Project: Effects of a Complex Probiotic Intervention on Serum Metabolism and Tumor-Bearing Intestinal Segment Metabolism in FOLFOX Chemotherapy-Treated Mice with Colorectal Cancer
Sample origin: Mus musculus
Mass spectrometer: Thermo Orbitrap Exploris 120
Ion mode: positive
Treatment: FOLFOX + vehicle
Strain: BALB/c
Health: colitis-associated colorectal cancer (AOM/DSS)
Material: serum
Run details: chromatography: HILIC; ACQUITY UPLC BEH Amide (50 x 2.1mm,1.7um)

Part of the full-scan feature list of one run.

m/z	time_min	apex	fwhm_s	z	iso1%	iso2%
74.099	0.19	2.9e5	6	-	-	-
74.100	0.19	1.1e5	5	-	-	-
250.988	0.19	4.7e4	5	-	-	-
255.066	0.22	2.8e6	2	-	-	-
527.258	0.22	7.2e5	3	-	-	-
504.324	0.24	2.2e6	3	-	-	-
966.756	0.26	2.8e6	3	-	-	-
986.758	0.26	2.6e6	3	-	-	-
892.739	0.26	2.3e6	3	-	-	-
672.594	0.26	2.2e6	3	-	-	-
730.542	0.26	2.0e6	3	-	-	-
824.749	0.26	1.9e6	3	-	-	-
916.740	0.26	1.8e6	3	-	-	-
868.739	0.26	1.6e6	3	-	-	-
866.723	0.26	1.3e6	3	-	-	-
842.723	0.26	1.1e6	3	-	-	-
910.747	0.26	1.1e6	3	-	-	-
844.739	0.26	9.3e5	3	-	-	-
647.460	0.27	3.0e6	2	-	-	-
988.773	0.27	2.8e6	3	-	-	-
367.336	0.27	2.7e6	3	1	29	-
655.315	0.27	2.7e6	3	-	-	-
1014.788	0.27	2.2e6	3	-	-	-
754.599	0.27	1.3e6	3	-	-	-
99.092	0.27	7.3e5	5	-	-	-
308.295	0.28	3.0e6	2	-	-	-
395.364	0.28	2.5e6	3	-	-	-
586.520	0.28	2.2e6	3	-	-	-
760.656	0.31	2.8e6	3	-	-	-
772.622	0.31	2.5e6	3	-	-	-
724.527	0.31	2.3e6	3	-	-	-
786.478	0.31	2.2e6	3	1	43	-
768.551	0.31	2.1e6	5	1	48	-
84.733	0.31	2.0e6	3	-	-	-
750.541	0.31	2.0e6	3	1	41	-
764.524	0.31	1.6e6	5	-	-	-
760.467	0.31	1.5e6	2	-	-	-
81.619	0.31	1.4e6	3	-	-	-
848.657	0.31	1.4e6	3	-	-	-
90.065	0.31	1.3e6	2	-	-	-
90.291	0.31	1.3e6	3	-	-	-
718.574	0.31	1.2e6	2	-	-	-
849.618	0.31	1.1e6	2	-	-	-
87.399	0.31	1.1e6	3	-	-	-
89.617	0.31	1.1e6	3	-	-	-
87.398	0.31	1.0e6	3	-	-	-
90.403	0.31	7.1e5	3	-	-	-
720.589	0.31	6.6e5	3	-	-	-
89.844	0.31	5.7e5	3	-	-	-
778.573	0.32	2.5e6	4	-	-	-
848.557	0.32	1.8e6	6	-	-	-
824.657	0.32	1.8e6	3	-	-	-
87.736	0.32	1.7e6	3	-	-	-
792.551	0.32	1.4e6	3	-	-	-
800.657	0.32	1.3e6	3	-	-	-
774.639	0.32	1.0e6	3	1	62	-
728.559	0.32	9.8e5	3	-	-	-
840.642	0.32	9.3e5	3	-	-	-
81.731	0.32	6.7e5	3	-	-	-
87.624	0.33	3.0e6	4	-	-	-
780.591	0.33	2.9e6	3	-	-	-
797.530	0.33	2.8e6	7	-	-	-
803.603	0.33	2.2e6	3	1	67	-
251.185	0.33	1.9e6	5	-	-	-
89.738	0.33	1.6e6	3	-	-	-
781.626	0.33	1.1e6	3	-	-	-
829.618	0.33	1.0e6	3	-	-	-
309.227	0.33	9.4e5	5	-	-	-
802.670	0.33	7.8e5	4	-	-	-
89.849	0.33	7.1e5	3	-	-	-
828.684	0.33	6.5e5	3	1	80	-
89.514	0.33	5.7e5	3	-	-	-
850.566	0.33	5.1e5	4	-	-	-
78.175	0.34	2.8e6	3	-	-	-
757.623	0.34	2.7e6	3	-	-	-
727.576	0.34	1.6e6	4	-	-	-
755.610	0.34	1.4e6	5	-	-	-
689.559	0.34	1.2e6	4	-	-	-
78.287	0.34	1.1e6	3	-	-	-
78.399	0.34	1.1e6	3	-	-	-
717.592	0.34	1.0e6	3	-	-	-
784.636	0.34	6.6e5	3	-	-	-
779.609	0.34	6.5e5	2	-	-	-
874.784	0.34	4.9e5	3	-	-	-
81.290	0.34	4.3e5	3	-	-	-
140.118	0.34	2.8e5	3	-	-	-
186.149	0.34	2.8e5	3	-	-	-
295.212	0.36	7.6e5	4	-	-	-
90.091	0.36	6.3e5	14	-	-	-
437.374	0.36	5.1e5	4	-	-	-
850.252	0.36	3.4e5	4	-	-	-
554.176	0.36	3.1e5	3	-	-	-
215.125	0.36	1.9e5	3	-	-	-
172.133	0.37	1.1e6	4	-	-	-
193.143	0.37	1.1e6	5	-	-	-
259.152	0.37	7.5e5	3	-	-	-
228.196	0.37	7.1e5	5	-	-	-
446.399	0.37	4.6e5	7	-	-	-
702.214	0.37	4.2e5	5	1	58	-
216.196	0.37	4.2e5	3	-	-	-
776.233	0.37	3.5e5	4	1	75	-
496.421	0.37	2.9e5	7	-	-	-
352.321	0.37	2.9e5	4	-	-	-
725.561	0.38	1.3e6	4	-	-	-
822.539	0.38	8.7e5	5	-	-	-
821.530	0.38	7.9e5	4	-	-	-
570.457	0.38	4.2e5	10	-	-	-
610.184	0.38	4.2e5	11	-	-	-
99.055	0.38	3.8e5	8	-	-	-
117.091	0.38	3.6e5	3	-	-	-
84.081	0.38	3.3e5	12	-	-	-
438.378	0.38	3.1e5	3	-	-	-
279.093	0.38	1.8e5	5	-	-	-
556.441	0.38	1.7e5	5	-	-	-
466.353	0.39	3.0e6	3	-	-	-
179.128	0.39	2.7e6	3	-	-	-
281.196	0.39	2.1e6	3	-	-	-
346.168	0.39	2.1e6	2	-	-	-
137.071	0.39	2.0e6	3	-	-	-
381.311	0.39	1.9e6	2	-	-	-
186.222	0.39	1.1e6	13	-	-	-
103.075	0.39	1.1e6	3	-	-	-
316.145	0.39	1.0e6	5	-	-	-
99.092	0.39	9.7e5	12	-	-	-
114.066	0.39	8.8e5	5	-	-	-
148.039	0.39	8.1e5	3	-	-	-
298.222	0.39	5.8e5	3	-	-	-
614.484	0.39	5.1e5	7	-	-	-
122.071	0.39	4.1e5	11	-	-	-
132.102	0.39	3.9e5	9	-	-	-
584.473	0.39	3.8e5	11	-	-	-
161.117	0.39	3.7e5	4	-	-	-
540.447	0.39	3.6e5	9	-	-	-
526.432	0.39	3.2e5	11	-	-	-
581.240	0.39	2.7e5	4	-	-	-
87.055	0.39	2.7e5	9	-	-	-
294.243	0.39	2.6e5	3	-	-	-
314.129	0.39	2.4e5	5	-	-	-
104.071	0.39	2.4e5	3	-	-	-
283.108	0.39	2.2e5	3	-	-	-
158.060	0.40	3.0e6	5	1	10	-
88.076	0.40	2.1e6	9	-	-	-
117.102	0.40	1.7e6	3	-	-	-
245.136	0.40	1.6e6	3	-	-	-
174.079	0.40	1.6e6	3	-	-	-
114.091	0.40	1.6e6	3	-	-	-
315.161	0.40	1.3e6	2	-	-	-
108.056	0.40	1.1e6	10	-	-	-
146.060	0.40	1.0e6	3	-	-	-
157.076	0.40	9.6e5	4	-	-	-
86.096	0.40	9.0e5	3	-	-	-
220.108	0.40	9.0e5	3	-	-	-
219.076	0.40	9.0e5	3	-	-	-
172.087	0.40	7.6e5	6	-	-	-
159.092	0.40	6.2e5	5	-	-	-
201.110	0.40	5.8e5	3	-	-	-
268.212	0.40	5.5e5	3	-	-	-
658.511	0.40	3.8e5	6	-	-	-
147.102	0.40	3.3e5	5	-	-	-
740.523	0.41	2.2e6	5	-	-	-
738.533	0.41	1.7e6	4	-	-	-
267.180	0.41	1.6e6	2	-	-	-
125.071	0.41	1.2e6	11	-	-	-
129.102	0.41	5.2e5	3	-	-	-
354.337	0.41	4.5e5	4	-	-	-
132.044	0.41	4.1e5	3	-	-	-
349.238	0.42	2.5e6	3	-	-	-
165.112	0.42	1.9e6	3	-	-	-
231.120	0.42	1.7e6	3	-	-	-
221.092	0.42	1.6e6	3	-	-	-
86.060	0.42	1.0e6	4	-	-	-
359.151	0.42	9.7e5	2	-	-	-
254.196	0.42	7.0e5	3	-	-	-
347.222	0.42	6.5e5	6	-	-	-
174.149	0.42	5.8e5	3	-	-	-
884.568	0.42	4.3e5	4	-	-	-
905.590	0.42	4.1e5	4	-	-	-
433.332	0.43	6.0e5	2	-	-	-
279.159	0.43	5.2e5	13	-	-	-
685.204	0.43	3.0e5	11	-	-	-
652.411	0.43	2.9e5	9	-	-	-
920.583	0.43	2.1e5	5	-	-	-
281.175	0.44	2.8e6	4	-	-	-
334.295	0.44	1.2e6	2	-	-	-
833.655	0.44	1.0e6	7	-	-	-
122.081	0.44	5.5e5	13	-	-	-
145.076	0.44	3.8e5	5	-	-	-
240.181	0.46	2.3e6	3	-	-	-
89.060	0.46	2.0e6	3	-	-	-
757.623	0.46	1.9e6	8	-	-	-
168.123	0.46	1.2e6	3	-	-	-
233.079	0.46	1.0e6	3	-	-	-
212.149	0.46	9.1e5	3	-	-	-
89.738	0.46	8.9e5	7	-	-	-
133.086	0.46	8.4e5	5	-	-	-
835.661	0.46	7.0e5	5	-	-	-
781.628	0.46	6.4e5	7	-	-	-
170.071	0.46	5.9e5	7	-	-	-
745.627	0.46	5.0e5	4	-	-	-
831.638	0.46	4.3e5	3	-	-	-
97.076	0.46	2.9e5	11	-	-	-
78.511	0.46	2.8e5	7	-	-	-
89.514	0.46	2.7e5	5	-	-	-
689.559	0.47	2.0e6	7	1	38	-
92.734	0.47	1.9e6	4	-	-	-
256.176	0.47	1.4e6	3	-	-	-
78.287	0.47	1.3e6	8	-	-	-
253.143	0.47	1.3e6	3	-	-	-
173.078	0.47	1.3e6	3	-	-	-
725.560	0.47	1.1e6	7	1	51	-
755.610	0.47	1.1e6	7	-	-	-
784.638	0.47	7.6e5	7	-	-	-
118.086	0.47	7.5e5	4	-	-	-
261.131	0.47	7.0e5	3	-	-	-
581.239	0.47	6.6e5	4	-	-	-
284.207	0.47	6.1e5	6	-	-	-
90.410	0.47	4.8e5	9	-	-	-
277.105	0.47	4.0e5	3	-	-	-
81.290	0.47	3.9e5	7	-	-	-
90.186	0.47	3.4e5	7	-	-	-
158.012	0.47	3.1e5	5	-	-	-
677.559	0.47	3.1e5	5	-	-	-
130.159	0.47	2.9e5	11	-	-	-
81.066	0.47	2.2e5	5	-	-	-
771.571	0.47	2.0e5	3	-	-	-
450.379	0.48	2.9e6	3	-	-	-
321.131	0.48	1.1e6	3	-	-	-
306.264	0.48	1.1e6	3	-	-	-
799.671	0.48	9.9e5	7	-	-	-
328.233	0.48	8.4e5	3	-	-	-
305.157	0.48	8.0e5	3	-	-	-
787.678	0.48	6.3e5	7	-	-	-
279.232	0.48	3.9e5	7	-	-	-
77.951	0.48	2.6e5	5	-	-	-
90.297	0.48	2.0e5	4	-	-	-
89.731	0.49	1.6e6	5	-	-	-
494.405	0.49	1.1e6	3	-	-	-
365.157	0.49	1.0e6	3	-	-	-
298.274	0.49	9.0e5	3	-	-	-
280.264	0.49	8.7e5	3	-	-	-
372.259	0.49	8.0e5	3	-	-	-
349.183	0.49	8.0e5	4	-	-	-
185.128	0.49	7.5e5	3	-	-	-
149.023	0.49	4.6e5	13	-	-	-
708.600	0.49	2.8e5	6	-	-	-
92.037	0.49	2.7e5	9	-	-	-
90.521	0.49	2.5e5	5	-	-	-
426.358	0.50	8.6e5	7	1	27	-
759.624	0.50	4.4e5	6	-	-	-
130.086	0.50	3.2e5	8	-	-	-
786.752	0.50	2.5e5	4	-	-	-
371.228	0.51	3.0e6	3	1	20	-
90.179	0.51	2.3e6	5	-	-	-
409.184	0.51	1.3e6	4	-	-	-
792.552	0.51	1.3e6	2	-	-	-
416.286	0.51	7.6e5	3	-	-	-
393.210	0.51	7.4e5	4	-	-	-
365.232	0.51	7.4e5	3	-	-	-
675.543	0.51	5.1e5	7	-	-	-
788.519	0.51	4.0e5	8	-	-	-
691.569	0.51	2.8e5	5	-	-	-
720.590	0.51	2.8e5	7	-	-	-
787.481	0.51	2.3e5	3	-	-	-
92.845	0.52	2.4e6	5	-	-	-
111.055	0.52	1.3e6	9	-	-	-
415.254	0.52	8.9e5	3	-	-	-
758.480	0.52	8.8e5	7	-	-	-
140.002	0.52	6.8e5	7	-	-	-
716.564	0.52	6.0e5	3	-	-	-
787.529	0.52	5.6e5	6	-	-	-
460.312	0.52	4.6e5	3	-	-	-
177.066	0.52	3.8e5	5	-	-	-
756.595	0.52	3.4e5	6	-	-	-
843.664	0.52	2.5e5	3	-	-	-
880.715	0.53	3.0e6	3	1	53	-
904.716	0.53	2.6e6	2	-	-	-
894.694	0.53	2.4e6	3	-	-	-
900.684	0.53	2.3e6	2	-	-	-
844.620	0.53	2.1e6	3	-	-	-
918.695	0.53	1.7e6	2	-	-	-
453.210	0.53	1.6e6	3	-	-	-
437.236	0.53	8.4e5	3	-	-	-
840.589	0.53	8.0e5	2	-	-	-
116.070	0.53	6.0e5	3	-	-	-
226.159	0.53	4.9e5	13	-	-	-
803.672	0.53	4.9e5	5	-	-	-
181.028	0.53	4.1e5	6	-	-	-
101.071	0.53	2.6e5	13	-	-	-
866.660	0.54	2.5e6	3	1	61	-
497.236	0.54	2.0e6	2	-	-	-
87.842	0.54	1.9e6	3	-	-	-
855.703	0.54	8.2e5	2	-	-	-
85.175	0.55	1.8e6	3	-	-	-
208.653	0.55	1.3e6	3	-	-	-
86.285	0.55	7.1e5	2	-	-	-
564.359	0.57	2.5e6	7	1	18	-
91.177	0.57	2.1e6	3	-	-	-
842.662	0.57	1.5e6	4	-	-	-
802.669	0.57	1.2e6	9	-	-	-
202.652	0.57	1.2e6	3	-	-	-
762.543	0.57	8.6e5	3	-	-	-
764.560	0.57	7.3e5	3	-	-	-
800.656	0.58	2.7e6	4	1	45	-
201.645	0.58	1.9e6	3	-	-	-
90.402	0.59	2.0e6	3	-	-	-
608.387	0.59	1.3e6	7	-	-	-
87.736	0.60	2.9e6	6	-	-	-
85.843	0.61	2.2e6	4	-	-	-
718.574	0.61	2.0e6	7	1	64	-
196.652	0.61	1.3e6	6	-	-	-
759.101	0.61	1.3e6	4	-	-	-
193.098	0.61	1.0e6	4	-	-	-
85.955	0.61	1.0e6	3	-	-	-
82.957	0.61	6.8e5	5	-	-	-
189.645	0.62	2.6e6	4	-	-	-
770.062	0.62	2.1e6	4	-	-	-
794.566	0.62	1.9e6	5	-	-	-
86.728	0.62	1.8e6	3	-	-	-
189.767	0.62	1.6e6	4	-	-	-
726.540	0.62	1.5e6	8	-	-	-
84.062	0.62	1.4e6	4	-	-	-
784.079	0.62	1.4e6	5	1	69	-
828.613	0.62	1.3e6	5	-	-	-
87.510	0.62	1.3e6	4	-	-	-
190.148	0.62	1.3e6	3	-	-	-
190.019	0.62	1.1e6	4	-	-	-
189.894	0.62	1.1e6	3	-	-	-
88.503	0.62	9.1e5	3	-	-	-
84.844	0.62	8.2e5	3	-	-	-
190.143	0.62	7.6e5	4	-	-	-
86.840	0.62	6.3e5	3	-	-	-
728.562	0.63	2.7e6	7	-	-	-
771.065	0.63	2.2e6	3	2	138	-
700.527	0.63	2.0e6	4	-	-	-
81.395	0.63	1.1e6	3	-	-	-
81.842	0.63	8.0e5	4	-	-	-
757.592	0.63	6.5e5	5	-	-	-
720.554	0.64	3.1e6	4	-	-	-
81.731	0.64	3.1e6	5	-	-	-
720.590	0.64	2.9e6	4	1	46	-
652.409	0.64	9.6e5	3	-	-	-
1149.849	0.64	8.5e5	5	-	-	-
302.305	0.64	6.9e5	8	-	-	-
82.729	0.64	5.6e5	3	-	-	-
74.060	0.64	5.5e5	3	-	-	-
750.604	0.65	2.9e6	3	-	-	-
730.576	0.65	2.9e6	9	-	-	-
702.538	0.65	1.7e6	7	-	-	-
742.535	0.65	1.3e6	4	1	68	-
821.589	0.65	9.0e5	5	-	-	-
340.260	0.65	8.5e5	2	-	-	-
696.439	0.65	6.8e5	3	-	-	-
776.575	0.66	2.8e6	3	1	59	-
774.563	0.66	2.2e6	4	1	56	-
740.519	0.66	1.9e6	5	-	-	-
398.762	0.66	1.3e6	3	-	-	-
732.591	0.66	1.2e6	7	-	-	-
429.279	0.66	5.8e5	2	-	-	-
477.311	0.66	5.3e5	2	-	-	-
389.258	0.66	3.0e5	5	-	-	-
86.060	0.68	2.2e6	7	-	-	-
718.537	0.68	1.8e6	5	1	38	-
150.058	0.68	1.7e6	5	-	-	-
826.599	0.68	1.2e6	6	-	-	-
838.628	0.68	7.4e5	5	-	-	-
78.175	0.68	6.7e5	5	-	-	-
755.574	0.68	6.3e5	6	-	-	-
529.528	0.68	5.7e5	3	-	-	-
800.656	0.68	5.4e5	5	-	-	-
822.557	0.68	5.1e5	5	-	-	-
573.555	0.68	4.3e5	3	-	-	-
822.605	0.69	1.6e6	8	1	52	30
804.605	0.69	1.1e6	8	-	-	-
701.560	0.69	9.5e5	9	-	-	-
689.558	0.69	6.9e5	5	-	-	-
279.159	0.69	4.8e5	62	-	-	-
838.559	0.69	4.1e5	4	-	-	-
796.621	0.69	4.0e5	4	-	-	-
766.577	0.69	4.0e5	6	-	-	-
784.491	0.69	2.9e5	6	-	-	-
212.118	0.69	2.5e5	3	-	-	-
241.093	0.69	2.1e5	3	-	-	-
802.593	0.70	2.5e6	8	1	53	-
102.128	0.70	2.3e6	9	-	-	-
274.274	0.70	1.1e6	6	1	16	-
836.548	0.70	6.9e5	4	1	46	-
99.055	0.70	6.8e5	11	-	-	-
242.284	0.70	5.0e5	4	-	-	-
870.651	0.70	4.6e5	5	-	-	-
840.650	0.70	4.3e5	5	-	-	-
774.638	0.70	4.2e5	5	-	-	-
830.565	0.70	3.7e5	12	-	-	-
805.551	0.70	3.5e5	8	-	-	-
258.279	0.70	3.2e5	4	-	-	-
894.660	0.70	3.0e5	3	-	-	-
400.306	0.70	2.4e5	5	-	-	-
443.774	0.70	2.1e5	5	-	-	-
658.510	0.70	2.1e5	42	-	-	-
129.102	0.70	1.6e5	29	-	-	-
866.624	0.71	1.5e6	6	1	60	-
